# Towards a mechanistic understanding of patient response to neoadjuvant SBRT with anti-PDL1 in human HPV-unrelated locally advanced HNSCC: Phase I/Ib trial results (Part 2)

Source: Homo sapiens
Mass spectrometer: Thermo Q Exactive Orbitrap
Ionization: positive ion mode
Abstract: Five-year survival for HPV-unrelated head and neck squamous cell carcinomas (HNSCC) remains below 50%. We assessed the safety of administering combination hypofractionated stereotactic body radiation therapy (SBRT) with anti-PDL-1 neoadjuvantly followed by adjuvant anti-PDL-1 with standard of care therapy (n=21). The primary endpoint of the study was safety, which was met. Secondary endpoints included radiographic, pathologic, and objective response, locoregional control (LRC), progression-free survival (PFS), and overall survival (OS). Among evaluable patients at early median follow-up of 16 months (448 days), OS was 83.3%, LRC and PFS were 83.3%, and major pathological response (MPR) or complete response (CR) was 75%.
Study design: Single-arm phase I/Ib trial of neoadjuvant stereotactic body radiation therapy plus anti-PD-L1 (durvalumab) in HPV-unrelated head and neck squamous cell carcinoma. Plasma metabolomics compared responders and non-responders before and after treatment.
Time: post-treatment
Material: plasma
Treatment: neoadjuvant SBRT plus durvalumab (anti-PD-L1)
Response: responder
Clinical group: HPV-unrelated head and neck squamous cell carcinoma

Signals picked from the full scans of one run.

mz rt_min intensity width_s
90.507 3.64 4.5e3 6
126.066 3.64 4.1e3 2
85.076 3.64 3.6e3 3
155.118 3.64 3.5e3 4
150.103 3.64 3.1e3 4
115.087 3.64 3.1e3 20
151.098 3.64 2.9e3 3
86.060 3.64 2.7e3 2
103.095 3.64 2.7e3 16
121.063 3.64 2.6e3 4
222.052 3.64 2.5e3 5
787.665 3.64 2.3e3 7
91.505 3.64 2.2e3 9
195.993 3.64 2.2e3 6
229.199 3.64 2.1e3 5
125.084 3.64 2.1e3 3
224.988 3.64 1.8e3 7
771.070 3.64 1.8e3 5
132.102 3.64 1.6e3 4
185.007 3.64 1.5e3 8
105.953 3.65 3.8e4 4
171.149 3.65 2.7e4 49
557.094 3.65 2.3e4 5
610.184 3.65 2.0e4 8
141.983 3.65 1.6e4 5
215.983 3.65 1.4e4 8
217.105 3.65 1.0e4 14
240.121 3.65 7.0e3 11
216.981 3.65 4.5e3 10
199.180 3.65 3.4e3 6
147.066 3.65 3.3e3 3
219.976 3.65 2.7e3 8
796.075 3.65 2.4e3 7
103.075 3.65 2.3e3 5
548.360 3.65 2.1e3 5
137.025 3.65 1.9e3 9
230.140 3.65 1.5e3 10
864.522 3.66 3.6e3 6
130.086 3.66 3.3e3 7
112.519 3.66 3.0e3 5
